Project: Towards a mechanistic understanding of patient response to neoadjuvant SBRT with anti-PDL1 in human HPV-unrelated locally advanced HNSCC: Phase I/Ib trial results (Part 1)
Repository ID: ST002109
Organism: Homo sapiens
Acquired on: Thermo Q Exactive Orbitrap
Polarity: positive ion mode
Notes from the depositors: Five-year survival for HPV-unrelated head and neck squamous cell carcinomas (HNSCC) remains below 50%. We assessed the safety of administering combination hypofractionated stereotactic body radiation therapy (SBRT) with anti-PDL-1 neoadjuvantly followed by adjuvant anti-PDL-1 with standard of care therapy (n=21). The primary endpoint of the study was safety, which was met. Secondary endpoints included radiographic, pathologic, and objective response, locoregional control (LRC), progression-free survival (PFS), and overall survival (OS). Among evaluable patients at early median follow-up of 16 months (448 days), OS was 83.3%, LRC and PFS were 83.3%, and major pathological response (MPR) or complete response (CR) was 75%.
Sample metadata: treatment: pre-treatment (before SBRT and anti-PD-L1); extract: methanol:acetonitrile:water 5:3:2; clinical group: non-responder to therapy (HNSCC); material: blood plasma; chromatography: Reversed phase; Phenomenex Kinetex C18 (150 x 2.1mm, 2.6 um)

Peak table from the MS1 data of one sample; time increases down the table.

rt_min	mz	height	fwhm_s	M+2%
3.15	123.069	1.9e4	5	-
3.15	83.025	1.8e4	5	-
3.15	299.079	1.6e4	2	-
3.15	243.135	1.3e4	4	-
3.15	167.081	1.3e4	6	-
3.15	171.138	1.1e4	5	-
3.16	173.079	1.8e4	11	-
3.16	167.931	1.5e4	8	-
3.16	110.080	1.3e4	6	-
3.16	253.216	1.0e4	2	-
3.16	113.060	4.9e4	8	-
3.16	135.055	1.9e4	11	-
3.16	298.082	1.9e4	11	-
3.16	84.069	1.8e4	3	-
3.16	208.957	1.4e4	5	-
3.16	168.065	1.4e4	7	-
3.16	98.035	1.3e4	4	-
3.17	137.095	1.7e4	2	-
3.17	236.114	1.3e4	3	-
3.18	119.082	2.5e4	7	-
3.18	100.053	1.8e4	6	-
3.18	254.248	1.6e4	10	-
3.18	208.083	1.4e4	3	-
3.18	83.082	2.8e4	6	-
3.19	247.096	1.3e4	5	-
3.20	137.065	1.1e4	4	-
3.20	97.053	2.3e4	5	-
3.21	757.555	1.2e4	3	-
3.22	138.995	1.9e4	12	-
3.22	430.380	9.7e4	4	-
3.22	411.265	5.2e4	4	-
3.22	484.355	4.5e4	3	-
3.22	489.310	2.9e4	3	-
3.22	770.565	1.7e4	5	-
3.23	804.550	5.2e4	4	-
3.23	429.372	3.2e4	4	-
3.23	512.386	3.0e4	3	-
3.23	121.040	1.7e4	9	-
3.23	241.074	1.5e4	14	-
3.23	281.247	1.0e4	3	-
3.24	445.367	2.5e4	4	-
3.24	170.096	1.4e4	9	-
3.25	86.037	2.5e4	6	-
3.25	161.078	2.0e4	13	-
3.25	199.988	1.6e4	6	-
3.25	104.107	2.4e5	2	-
3.25	84.068	2.7e4	4	-
3.25	152.071	2.3e4	18	-
3.25	391.284	2.2e4	3	-
3.26	83.041	3.1e4	3	-
3.26	96.922	2.6e4	5	-
3.26	166.080	2.2e4	4	-
3.26	75.101	2.2e4	9	-
3.26	168.096	2.0e4	9	-
3.26	132.066	1.9e4	4	-
3.26	158.081	1.8e4	23	-
3.26	374.098	1.6e4	4	-
3.26	131.082	1.5e5	42	-
3.26	74.024	1.9e4	3	-
3.26	196.119	1.7e4	9	-
3.26	205.096	1.7e4	4	-
3.26	299.079	1.7e4	3	-
3.27	103.087	3.1e4	14	-
3.27	431.352	1.8e4	2	-
3.27	154.093	1.7e4	4	-
3.27	136.070	1.5e4	3	-
3.28	108.064	1.8e4	12	-
3.28	106.053	1.9e4	8	-
3.28	98.035	1.8e4	2	-
3.28	186.131	1.6e4	9	-
3.29	130.050	3.1e5	56	-
3.29	118.050	2.4e5	17	-
3.29	127.087	1.7e5	21	-
3.29	141.079	1.2e5	32	-
3.29	268.104	1.2e5	41	-
3.29	116.071	8.5e4	39	-
3.29	198.087	8.2e4	38	-
3.29	124.040	7.0e4	56	-
3.29	143.034	6.5e4	8	-
3.29	158.092	6.2e4	23	-
3.29	82.639	5.3e4	6	-
3.29	83.486	5.3e4	6	-
3.29	141.053	5.0e4	24	-
3.29	86.037	3.9e4	3	-
3.29	124.059	3.3e4	31	-
3.29	114.068	3.2e4	33	-
3.29	194.104	2.4e4	5	-
3.29	146.081	2.3e4	5	-
3.29	160.080	2.2e4	11	-
3.29	201.096	2.2e4	12	-
3.29	178.097	2.2e4	17	-
3.29	110.080	2.0e4	8	-
3.29	168.065	2.0e4	6	-
3.29	269.211	1.9e4	5	-
3.29	99.044	1.8e4	6	-
3.29	104.035	1.7e4	2	-
3.29	138.079	1.4e4	3	-
3.29	138.995	3.5e4	7	-
3.30	165.983	2.5e4	7	-
3.30	199.180	2.4e4	18	-
3.31	131.053	1.9e4	22	-
3.31	146.117	3.7e4	9	-
3.31	147.078	3.4e4	10	-
3.31	97.052	2.4e4	4	-
3.32	595.155	1.7e4	1	-
3.32	104.107	2.9e5	9	-
3.32	155.129	1.2e5	15	-
3.32	155.093	6.2e4	32	-
3.32	142.086	4.3e4	38	-
3.32	169.145	3.8e4	19	-
3.32	271.226	2.8e4	9	-
3.32	191.129	2.0e4	5	-
3.32	236.114	1.7e4	7	-
3.33	148.087	2.7e5	16	-
3.33	108.045	2.7e4	31	-
3.33	151.087	2.3e4	4	-
3.33	239.133	2.2e4	2	-
3.33	156.065	2.0e4	14	-
3.33	178.080	2.0e4	12	-
3.34	109.076	2.7e5	16	-
3.34	96.069	2.4e5	8	-
3.34	137.046	1.3e5	54	-
3.34	77.043	6.6e4	5	-
3.34	113.060	5.7e4	11	-
3.34	94.066	5.2e4	2	-
3.34	143.081	4.7e4	33	-
3.34	144.065	4.5e4	52	-
3.34	147.079	3.6e4	8	-
3.34	144.077	3.5e4	24	-
3.34	137.107	2.9e4	10	-
3.34	86.037	2.6e4	6	-
3.34	75.032	2.5e4	6	-
3.34	164.105	2.2e4	7	-
3.34	595.135	1.9e4	18	-
3.34	259.130	1.8e4	7	-
3.34	205.096	1.6e4	4	-
3.34	239.104	1.5e4	2	-
3.34	97.053	3.4e4	5	-
3.34	83.082	2.7e4	3	-
3.34	256.263	2.5e4	17	-
3.34	159.113	2.4e4	18	-
3.34	164.095	2.0e4	4	-
3.34	253.216	1.8e4	3	-
3.34	132.066	1.8e4	5	-
3.34	154.093	1.5e4	3	-
3.35	83.081	4.3e4	9	-
3.35	735.571	3.4e4	5	-
3.35	180.113	2.7e4	17	-
3.35	122.097	2.5e4	9	-
3.35	524.371	2.0e4	3	-
3.35	83.074	1.9e4	3	-
3.36	135.055	1.9e4	9	-
3.36	114.055	5.8e4	39	-
3.36	145.097	1.8e4	11	-
3.37	105.043	2.2e5	9	-
3.37	80.949	1.3e5	22	-
3.37	86.097	6.0e4	6	-
3.37	82.946	4.9e4	21	-
3.37	86.084	3.5e4	10	-
3.37	217.104	3.3e4	22	-
3.37	108.081	3.0e4	9	-
3.37	89.507	2.9e4	2	-
3.37	628.194	2.6e4	8	-
3.37	796.581	2.2e4	2	-
3.37	99.044	2.1e4	2	-
3.37	91.051	1.8e4	3	-
3.37	170.096	1.7e4	3	-
3.37	150.128	1.6e4	2	-
3.37	111.021	1.5e4	2	-
3.38	124.063	3.8e4	31	-
3.38	447.117	2.7e4	17	-
3.38	554.175	2.7e4	5	-
3.38	150.077	2.0e4	9	-
3.38	137.095	1.7e4	2	-
3.38	139.988	1.6e4	4	-
3.38	155.056	2.5e4	26	-
3.38	166.080	2.3e4	11	-
3.38	99.044	2.2e4	4	-
3.38	100.113	2.0e4	3	-
3.38	89.035	1.8e4	4	-
3.38	168.096	1.7e4	5	-
3.38	104.035	1.6e4	5	-
3.39	119.082	3.9e4	20	-
3.39	254.248	2.7e4	7	-
3.39	71.025	2.2e4	14	-
3.39	595.155	1.5e4	3	-
3.40	129.055	2.4e4	21	-
3.40	109.102	2.4e4	4	-
3.40	156.113	2.0e4	8	-
3.41	181.145	3.9e4	15	-
3.41	180.124	3.7e4	5	-
3.41	113.091	3.1e4	28	-
3.41	127.123	3.1e4	18	-
3.41	142.134	2.7e4	18	-
3.42	369.351	1.3e5	1	-
3.42	83.487	4.8e4	7	-
3.42	416.364	4.0e4	3	-
3.42	554.175	2.8e4	3	-
3.42	240.232	2.3e4	10	-
3.43	310.310	5.4e4	4	-
3.43	84.068	2.9e4	3	-
3.43	299.258	2.8e4	4	-
3.43	239.133	1.6e4	3	-
3.43	219.107	3.0e4	37	-
3.43	167.930	2.6e4	16	-
3.43	148.070	1.8e4	3	-
3.44	112.063	2.2e5	21	-
3.44	139.070	7.9e4	34	-
3.44	145.061	6.7e4	14	-
3.44	355.070	6.6e4	32	-
3.44	143.045	3.3e4	23	-
3.44	192.101	2.9e4	31	-
3.44	86.037	2.8e4	5	-
3.44	87.045	1.9e4	11	-
3.44	208.119	1.9e4	3	-
3.44	228.232	1.6e4	3	-
3.45	82.042	6.4e4	8	-
3.45	67.030	4.9e4	22	-
3.45	138.055	3.1e4	22	-
3.45	176.101	3.1e4	15	-
3.45	145.049	2.5e4	4	-
3.45	208.957	1.6e4	3	-
3.45	97.053	5.6e4	6	-
3.45	126.074	4.0e4	21	-
3.45	121.051	3.5e4	21	-
3.45	230.103	3.3e4	12	-
3.45	130.098	2.9e4	8	-
3.45	595.135	2.9e4	3	-
3.45	85.048	2.7e4	28	-
3.45	115.076	2.6e4	6	-
3.45	86.074	2.5e4	3	-
3.45	142.050	2.3e4	16	-
3.45	157.097	2.3e4	3	-
3.45	135.092	2.1e4	3	-
3.45	150.077	2.1e4	5	-
3.45	114.030	2.1e4	17	-
3.46	112.076	3.5e4	30	-
3.46	213.088	2.0e4	4	-
3.46	239.104	1.9e4	5	-
3.47	154.990	4.7e4	9	-
3.47	143.930	1.2e5	33	-
3.47	165.983	6.1e4	5	-
3.47	138.995	5.4e4	5	-
3.47	89.507	5.3e4	1	-
3.47	96.045	3.7e4	30	-
3.47	178.991	3.5e4	4	-
3.47	152.071	3.4e4	12	-
3.47	199.988	3.3e4	8	-
3.47	137.987	3.3e4	4	-
3.47	141.959	2.8e4	4	-
3.47	205.017	2.7e4	5	-
3.47	169.977	2.3e4	5	-
3.48	169.108	2.7e4	25	-
3.48	194.104	2.5e4	8	-
3.48	92.037	2.1e4	6	-
3.48	102.068	1.9e4	9	-
3.48	70.049	1.7e4	3	-
3.49	139.061	7.6e4	31	-
3.49	114.092	6.9e4	43	-
3.49	166.061	5.7e4	27	-
3.49	82.042	4.7e4	3	-
3.49	139.123	3.5e4	9	-
3.49	122.035	3.0e4	31	-
3.49	98.097	1.9e4	3	-
3.49	211.082	9.0e4	6	-
3.49	225.098	5.1e4	30	-
3.49	123.043	3.8e4	17	-
3.49	66.035	3.6e4	31	-
3.49	224.012	2.5e4	8	-
3.49	136.070	2.3e4	6	-
3.49	178.117	2.0e4	10	-
3.49	208.083	1.9e4	8	-
3.50	150.066	2.6e5	32	-
3.50	200.093	2.6e5	30	-
3.50	178.085	1.2e5	34	-
3.50	151.074	1.1e5	42	-
3.50	205.108	1.1e5	17	-
3.50	121.076	9.8e4	23	-
3.50	181.108	8.5e4	38	-
3.50	180.100	8.1e4	30	-
3.50	193.072	8.1e4	31	-
3.50	167.101	5.3e4	6	-
3.50	147.079	4.7e4	3	-
3.50	128.071	4.4e4	42	-
3.50	150.086	3.7e4	16	-
3.50	209.103	3.7e4	27	-
3.50	164.095	3.5e4	6	-
3.50	203.112	2.5e4	7	-
3.50	123.069	2.3e4	11	-
3.50	118.040	2.1e4	5	-
3.50	173.079	2.1e4	8	-
3.50	113.060	5.3e4	6	-
3.50	171.076	3.8e4	3	-
3.50	611.167	2.9e4	16	-
3.50	322.077	2.9e4	17	-
3.50	243.135	2.5e4	10	-
3.50	129.055	2.4e4	3	-
3.50	88.096	1.7e4	5	-
3.51	283.263	3.4e4	33	-
3.52	111.021	2.6e4	4	-
3.52	82.042	5.8e4	3	-
3.52	554.175	3.8e4	4	-
3.52	281.165	2.6e4	3	-
3.53	758.569	2.7e5	2	-
3.53	151.098	2.6e5	28	-
3.53	786.600	2.6e5	2	16
3.53	782.568	2.5e5	2	-
3.53	153.113	2.1e5	15	-
3.53	808.583	1.2e5	3	-
3.53	336.326	1.1e5	2	-
3.53	102.092	1.1e5	39	-
3.53	152.118	1.0e5	6	-
3.53	784.583	1.0e5	3	-
3.53	780.551	8.2e4	3	-
3.53	850.250	7.5e4	2	65
3.53	192.124	6.5e4	8	-
3.53	204.124	6.4e4	15	-
3.53	806.568	6.2e4	3	-
3.53	136.022	5.7e4	25	-
3.53	734.569	5.4e4	2	-
3.53	338.341	4.4e4	15	-
3.53	703.574	4.3e4	2	-
3.53	194.140	4.0e4	2	-
3.53	191.129	3.7e4	21	-
3.53	166.134	3.6e4	5	-
3.53	628.194	3.2e4	3	-
3.53	227.154	3.1e4	15	-
3.53	247.167	3.0e4	2	-
3.53	122.097	2.9e4	5	-
3.53	108.081	2.6e4	4	-
3.53	356.070	2.4e4	3	-
3.53	756.551	2.3e4	1	-
3.53	137.107	2.3e4	2	-
3.53	369.351	1.5e5	2	-
3.53	167.129	8.5e4	6	-
3.53	146.118	6.6e4	2	-
3.53	83.487	4.1e4	3	-
3.53	239.118	3.9e4	13	-
3.53	748.584	3.5e4	2	-
3.53	520.340	3.2e4	2	-
3.53	96.081	2.1e4	2	-
3.54	585.270	2.8e5	4	-
3.54	584.262	9.6e4	2	-
3.54	299.139	8.7e4	2	-
3.55	607.252	3.5e4	3	-
3.55	82.042	6.4e4	6	-
3.55	113.060	5.4e4	7	-
3.55	142.050	2.2e4	4	-
3.56	180.077	1.1e5	31	-
3.56	127.039	6.9e4	12	-
3.56	121.059	4.9e4	20	-
3.56	147.079	4.6e4	4	-
3.56	112.040	4.1e4	17	-
3.56	594.158	3.5e4	32	-
3.56	86.037	3.3e4	5	-
3.56	121.040	2.7e4	29	-
3.56	205.096	2.5e4	6	-
3.56	464.131	2.4e4	22	-
3.56	271.226	2.3e4	3	-
3.56	194.104	2.1e4	3	-
3.56	145.050	2.1e4	5	-
3.56	168.096	1.5e4	2	-
3.56	136.074	5.9e4	19	-
3.57	127.087	2.2e5	18	-
3.57	202.109	2.2e5	31	-
3.57	183.088	5.7e4	30	-
3.57	110.084	5.4e4	20	-
3.57	153.085	5.3e4	17	-
3.57	231.135	4.0e4	12	-
3.57	164.093	3.4e4	18	-
3.57	206.140	3.3e4	10	-
3.57	208.083	2.8e4	5	-
3.57	154.086	2.7e4	36	-
3.57	297.242	2.5e4	2	-
3.57	208.957	2.0e4	3	-
3.58	163.061	1.1e5	30	-
3.58	142.110	4.9e4	12	-
3.58	192.088	4.1e4	4	-
3.58	391.284	3.9e4	5	-
3.58	257.114	3.2e4	16	-
3.58	248.059	2.1e4	2	-
3.58	256.263	1.9e4	4	-
3.58	230.140	1.7e4	2	-
3.58	128.082	8.9e4	30	-
3.58	170.092	7.3e4	6	-
3.58	114.103	6.0e4	23	-
3.58	139.123	4.5e4	4	-
3.58	127.106	4.5e4	5	-
3.58	164.118	3.3e4	26	-
3.58	101.048	3.1e4	29	-
3.58	156.113	2.8e4	5	-
3.58	110.080	2.8e4	21	-
3.58	611.167	2.7e4	2	-
3.58	166.134	2.7e4	7	-
3.58	81.054	2.5e4	16	-
3.58	88.096	2.5e4	3	-
3.58	595.156	2.3e4	19	-
3.58	109.102	2.0e4	5	-
3.58	374.098	1.8e4	9	-
3.59	113.108	1.6e5	3	-
